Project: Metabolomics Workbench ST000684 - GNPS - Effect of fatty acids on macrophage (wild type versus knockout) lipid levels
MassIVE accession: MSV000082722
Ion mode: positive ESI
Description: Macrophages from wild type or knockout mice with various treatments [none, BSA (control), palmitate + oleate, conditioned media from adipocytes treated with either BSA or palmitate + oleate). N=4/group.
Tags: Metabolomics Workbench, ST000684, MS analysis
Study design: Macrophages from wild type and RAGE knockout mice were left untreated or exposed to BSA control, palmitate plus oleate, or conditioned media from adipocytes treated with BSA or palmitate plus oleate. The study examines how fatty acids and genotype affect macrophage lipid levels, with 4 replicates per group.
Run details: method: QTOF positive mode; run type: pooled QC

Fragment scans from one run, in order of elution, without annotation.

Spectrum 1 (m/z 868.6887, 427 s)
812.621 100
810.609 71
184.071 39
683.591 12
809.565 12
808.519 11
809.537 9
785.658 5
808.637 5
850.640 3
683.615 3
850.710 3
685.537 3
810.530 2
796.617 2
590.472 2
765.481 2

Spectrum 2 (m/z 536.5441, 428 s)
265.271 100
266.275 51
264.269 50
518.518 28
283.282 10
253.271 9
284.283 9
282.280 9
506.516 7
281.052 5
506.531 5
254.278 4
271.280 3
252.267 2
272.295 2
270.274 2

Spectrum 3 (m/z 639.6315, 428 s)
622.319 100
88.113 51
534.537 25
566.252 24
534.519 18
510.188 17
509.199 12
622.406 12
622.435 9
264.278 9
623.311 7
454.140 6
223.047 6
566.341 6
565.249 6
552.549 6
622.357 5
566.235 4
510.284 4
280.108 4
271.210 4
264.266 4
335.168 3
279.106 3
279.121 2
552.529 1
283.276 1

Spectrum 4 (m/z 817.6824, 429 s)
817.675 100
184.073 14
759.634 10
758.599 7
634.610 3
788.599 2
759.563 2
799.693 1
465.337 1
808.621 1
811.590 1
759.530 1
807.627 1
465.364 1
632.568 1
811.633 1
628.590 1
758.541 1
185.077 1
812.596 1
759.693 1

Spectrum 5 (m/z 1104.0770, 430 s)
534.525 100
552.539 48
1104.074 30
264.270 9
516.515 5
811.608 3
535.562 2
282.274 2

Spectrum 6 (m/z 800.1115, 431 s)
184.072 100
788.622 61
789.623 60
800.108 21
185.077 15
757.519 9
790.638 9
627.534 8
752.535 8
790.606 8
638.608 7
186.078 7
751.509 5
751.546 4
782.650 4
603.526 3
752.506 3
628.544 3
605.554 3
620.591 3
196.072 3
791.638 2
505.355 2
740.507 2
124.999 2
798.134 2
506.372 2
677.539 2

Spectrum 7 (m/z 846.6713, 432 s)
788.618 100
846.659 32
184.074 12

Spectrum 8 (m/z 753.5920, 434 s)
362.277 100
361.274 89
392.293 69
612.543 68
393.296 62
735.555 10
485.286 10
484.282 7
611.540 5
294.314 5
203.178 5
295.319 4
307.300 4
269.226 4
308.304 4
270.230 3
751.158 3
467.332 3
204.181 3
466.330 2

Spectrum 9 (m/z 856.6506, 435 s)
856.647 100
798.637 40
184.073 13
799.652 1
797.630 1

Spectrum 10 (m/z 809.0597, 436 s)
750.570 100
626.580 38
749.566 32
184.073 31
625.572 25
624.571 9
668.572 7
748.555 6
785.635 4
667.571 4
750.501 4
783.657 4
650.582 3
185.072 3
725.568 3
785.672 3
784.622 2
774.604 2
783.622 2
748.589 2
146.982 2
627.534 2
775.592 2
774.565 2
780.667 2
751.523 2
625.500 1
603.535 1

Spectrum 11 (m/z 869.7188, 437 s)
811.669 100
869.714 19
184.072 14
811.584 3
809.641 2
784.631 1
782.580 1
810.562 1
774.568 1

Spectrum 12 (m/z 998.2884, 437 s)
998.287 100
371.101 15
429.088 14
355.068 12
445.119 10
963.260 7
503.104 6
341.019 6
281.053 4
963.223 3
786.522 1
519.129 1
785.518 1
369.122 1
834.638 1
720.561 1
964.238 1
519.150 1
266.995 1
814.664 1
784.513 1
605.309 1
593.165 1
207.030 1
579.547 1
223.057 1
573.508 1
297.082 1

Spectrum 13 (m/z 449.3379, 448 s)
449.338 100
59.063 62
419.311 23
419.813 13
410.314 6
410.813 4
162.949 3
262.243 2
222.020 1
262.262 1
264.266 1
381.151 1

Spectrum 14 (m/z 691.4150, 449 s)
413.267 100
691.417 31
301.141 29
429.370 2

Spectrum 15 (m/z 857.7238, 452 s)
799.668 100
857.716 29
184.072 17
800.671 3

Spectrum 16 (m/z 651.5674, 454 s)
651.573 100
633.625 32
59.062 20
633.640 16
459.316 5

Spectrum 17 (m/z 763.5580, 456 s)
763.562 100
101.108 22
184.074 7
615.503 3
579.549 2
578.535 1
185.075 1
101.128 1
578.508 1
686.433 1

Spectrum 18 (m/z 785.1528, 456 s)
184.073 100
185.075 7
685.427 5
644.598 2
123.087 2
783.087 2

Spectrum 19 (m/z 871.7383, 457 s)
813.686 100
871.741 16
184.073 14
814.684 3

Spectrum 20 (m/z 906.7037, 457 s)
848.653 100
906.709 24
184.073 7
788.675 5
788.649 4
853.740 3
641.554 1

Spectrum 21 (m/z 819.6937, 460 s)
819.682 100
760.615 11
184.073 6
636.626 4
761.594 2
219.174 1
612.606 1
185.075 1
630.623 1
790.618 1
790.113 1
606.608 1

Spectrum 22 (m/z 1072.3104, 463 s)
1072.304 100
355.069 14
371.102 13
1037.275 11
429.092 10
445.121 10
281.054 4
503.112 4
341.020 4
665.459 3
664.472 3
519.140 2
663.459 2
266.996 1
577.125 1
682.484 1
1021.228 1
223.065 1
221.087 1
681.470 1
297.081 1
1012.567 1
680.471 1
295.103 1
1014.771 1
1012.628 1
836.683 1

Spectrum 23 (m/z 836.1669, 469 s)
777.598 100
653.602 46
776.594 27
652.600 19
823.666 8
184.073 5
836.157 4
651.534 2
833.990 2
824.664 2
764.598 1
146.980 1
807.697 1
613.608 1

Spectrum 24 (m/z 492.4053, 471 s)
102.128 100
492.401 80
363.171 45
475.289 42
410.436 18
419.245 13
475.314 10
307.120 10
411.099 9
431.314 8
251.038 7
307.100 6
469.447 6
224.009 4
411.076 2
101.107 1

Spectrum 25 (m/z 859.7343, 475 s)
801.683 100
859.725 50
184.073 15
823.665 1

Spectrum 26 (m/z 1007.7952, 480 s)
617.513 100
1007.791 81
413.267 64
616.563 2
947.667 1
618.508 1
925.694 1

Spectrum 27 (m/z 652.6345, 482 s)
652.627 100
355.285 57
379.284 36
617.550 26
435.344 19
547.470 17
575.511 14
407.313 12
575.489 9
519.441 8
634.623 7
59.062 7
263.237 7
337.269 6
635.544 6
603.571 5
576.567 5
635.586 4
383.312 3
463.371 3
585.554 3
463.387 3
245.225 3
519.461 3
381.295 2
355.321 2
353.265 2
239.234 2

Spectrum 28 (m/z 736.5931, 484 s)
736.595 100
369.354 27
719.573 16
701.589 10
577.518 7
701.557 6
683.574 5
463.343 5
431.281 4
569.482 2
449.301 2
178.995 2
435.319 2
437.331 2
551.498 2
351.218 2
367.244 2
701.636 2
333.206 2
161.133 2
135.114 1
463.359 1
315.201 1
491.376 1
603.535 1
718.597 1
577.500 1
687.618 1

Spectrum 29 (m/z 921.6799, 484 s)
643.525 100
921.694 50
839.691 13
301.142 10
780.610 2
756.574 2
642.572 1
837.702 1
859.673 1

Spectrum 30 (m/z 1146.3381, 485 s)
1146.325 100
836.176 14
355.069 12
835.677 12
1111.286 11
429.089 10
371.101 10
445.120 9
835.175 6
281.051 4
341.018 3
836.673 3
503.111 3
519.141 2
741.185 1
1129.672 1
297.082 1
834.672 1
503.087 1
806.649 1
415.036 1
836.710 1
221.084 1
889.230 1
837.704 1
873.197 1
266.996 1
369.116 1

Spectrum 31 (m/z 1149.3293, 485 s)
1149.332 100
838.688 21
837.682 16
1114.299 12
839.690 12
355.071 6
371.105 4
356.070 4
446.125 3
429.084 3
431.089 3
506.118 3
430.090 3
445.119 3
839.174 2
372.102 2
432.086 2
373.094 2
357.066 2
840.725 1
341.025 1
281.046 1
780.608 1
840.686 1
1114.237 1
282.049 1
358.068 1
653.166 1

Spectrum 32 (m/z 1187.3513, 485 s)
1187.364 100
877.185 12
846.683 6
838.687 6
837.650 6
877.163 5
838.711 4
877.660 4
913.670 3
837.715 3
846.167 3
847.172 3
876.168 3
846.154 3
839.685 3
1181.350 2
916.668 2
876.647 2
837.688 2
817.694 1
876.191 1
876.680 1
846.186 1
835.188 1
837.700 1
59.063 1
914.659 1
877.691 1

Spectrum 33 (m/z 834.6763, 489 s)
834.674 100
632.633 5
805.644 4
805.145 4
614.626 4
474.374 2
693.622 2
518.860 2
561.414 1
633.632 1
184.073 1
361.272 1
519.369 1
392.391 1
794.588 1
615.623 1
386.278 1
577.515 1
389.305 1

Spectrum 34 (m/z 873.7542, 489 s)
815.703 100
873.756 28
184.073 15
815.599 2

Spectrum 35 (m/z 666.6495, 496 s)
666.640 100
631.564 51
648.634 13
369.343 13
551.501 5
630.616 4
337.272 4
59.063 4
649.555 2
393.297 2
282.279 1
561.483 1
430.372 1
585.572 1
264.268 1
135.114 1
554.347 1
263.242 1
219.168 1
608.594 1
409.320 1
364.291 1
649.607 1
429.379 1
589.531 1
339.284 1
618.616 1
613.659 1

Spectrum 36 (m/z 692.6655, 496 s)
692.669 100
414.270 41
413.267 27
301.141 15
302.144 11
577.516 5
59.062 5
657.571 2
616.596 2
319.270 1
595.252 1
675.599 1
675.639 1
395.333 1
690.417 1

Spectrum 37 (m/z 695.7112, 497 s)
580.534 100
59.063 2
369.346 2
88.112 2
581.546 2
678.500 1
590.584 1

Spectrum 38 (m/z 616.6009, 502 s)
581.542 100
616.595 73
342.309 14
314.276 14
262.252 14
343.312 11
315.279 7
313.273 6
341.307 6
598.589 5
599.555 4
580.536 4
579.542 3
581.377 2
250.250 2
280.264 2
328.295 1

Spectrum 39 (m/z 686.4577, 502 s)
391.285 100
651.553 97
279.160 34
149.022 31
579.536 15
205.084 10
313.277 8
167.034 5
413.329 5
261.146 4
408.317 4
267.272 4
668.647 2
669.583 2
385.293 2
668.665 2
650.650 2
341.303 2
113.134 2
390.041 1
339.294 1
523.477 1
296.176 1
635.364 1
385.307 1
635.402 1

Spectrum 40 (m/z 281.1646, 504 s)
151.028 100
150.026 82
149.023 54
281.164 21
207.092 19
206.087 7
205.085 4
121.028 4
122.031 3
123.033 3
57.072 1
66.044 1
93.032 1

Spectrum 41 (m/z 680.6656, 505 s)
680.664 100
663.456 37
59.063 14
381.300 13
383.314 13
607.391 12
463.379 8
519.439 8
495.267 8
551.325 7
491.408 6
604.602 4
603.543 3
547.472 3
409.333 2
435.350 2
439.207 2
575.505 1
264.268 1
622.451 1
662.657 1
662.632 1
369.352 1
664.463 1
663.548 1
622.613 1
493.439 1
383.144 1

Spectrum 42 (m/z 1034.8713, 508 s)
644.592 100
1034.868 51
413.269 13
645.552 4
1017.836 2
645.587 1
1017.762 1

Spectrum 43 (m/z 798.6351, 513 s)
798.631 100
391.281 71
59.062 18
149.023 16
279.158 7
763.674 5
635.615 5
261.148 4
167.035 3
635.595 3
729.612 3
184.072 3
337.284 3
408.299 2
113.132 2
553.460 2
780.694 2
763.594 2
749.486 2
694.534 2
780.661 1
264.264 1
670.621 1
658.608 1
600.606 1
765.538 1
747.551 1
495.420 1

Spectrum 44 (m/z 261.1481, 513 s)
98.975 100
159.995 40
99.980 29
141.003 29
261.152 27
159.032 26
140.000 22
160.041 19
201.057 14
158.991 14
140.984 13
201.100 10
201.075 8
200.055 8
54.987 7
97.063 5
200.977 3

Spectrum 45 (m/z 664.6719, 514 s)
664.665 100
646.645 38
629.542 9
608.396 9
496.271 8
552.333 7
59.062 7
279.287 6
370.353 6
278.285 5
495.272 4
369.352 4
280.289 4
646.566 3
549.481 3
647.535 3
264.268 2
628.622 2
440.220 2
647.671 2
551.340 2
628.649 2
298.307 1
339.288 1
629.584 1
295.229 1
439.201 1
296.236 1

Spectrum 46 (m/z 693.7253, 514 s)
693.724 100
658.593 35
414.268 33
88.112 33
579.543 30
415.273 29
630.624 21
606.629 17
413.265 11
302.144 10
303.147 10
396.361 8
301.144 8
578.509 7
648.632 7
338.278 7
395.351 6
579.518 6
262.250 6
676.567 5
676.612 4
625.655 4
394.342 4
588.605 3
369.359 3
675.649 3
676.594 3
337.255 2

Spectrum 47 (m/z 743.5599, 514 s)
743.559 100
577.422 15
599.446 14
537.391 12
559.420 8
658.612 5
551.405 5
591.452 4
613.466 4
573.417 3
375.212 3
191.071 2
573.449 2
245.110 2
591.421 2
685.633 2
209.077 1
223.095 1
169.046 1
231.103 1
205.083 1
642.456 1
551.468 1
658.589 1
580.559 1
726.570 1
725.520 1
613.439 1

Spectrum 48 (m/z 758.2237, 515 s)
758.225 100
281.050 17
503.109 13
429.090 9
341.019 8
355.069 6
415.037 5
221.083 3
184.072 3
147.065 2
326.967 2
207.032 2
267.002 1
295.104 1
400.984 1

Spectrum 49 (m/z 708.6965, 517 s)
708.695 100
59.062 6
691.651 5
691.478 4
663.465 4
650.631 4
575.500 4
410.334 3
88.112 3
409.320 3
435.323 3
673.585 3
412.333 2
411.344 2
691.578 2
607.628 2
386.361 2
413.358 2
691.501 2
673.557 2
667.356 2
434.337 2
690.654 1
690.417 1
603.521 1
547.462 1
523.978 1
673.668 1

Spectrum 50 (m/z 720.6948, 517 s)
720.692 100
579.537 17
619.620 7
369.359 5
59.062 4
661.545 4
590.468 4
633.653 3
313.138 3
685.562 3
644.621 3
660.599 2
662.524 2
184.071 2
605.550 2
439.271 2
632.641 2
88.114 2
702.661 1
702.732 1
283.283 1
619.669 1
703.619 1
703.635 1
371.361 1
642.604 1
205.082 1
391.275 1

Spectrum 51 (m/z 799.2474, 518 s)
799.251 100
392.287 39
391.281 22
184.069 21
781.670 15
149.024 11
521.463 11
59.062 10
599.498 10
739.577 9
167.031 9
279.153 7
543.473 6
317.237 6
755.635 5
737.441 5
409.317 4
635.616 4
262.144 4
517.436 4
370.348 3
543.491 3
739.528 2
261.149 2
571.470 2
659.613 2
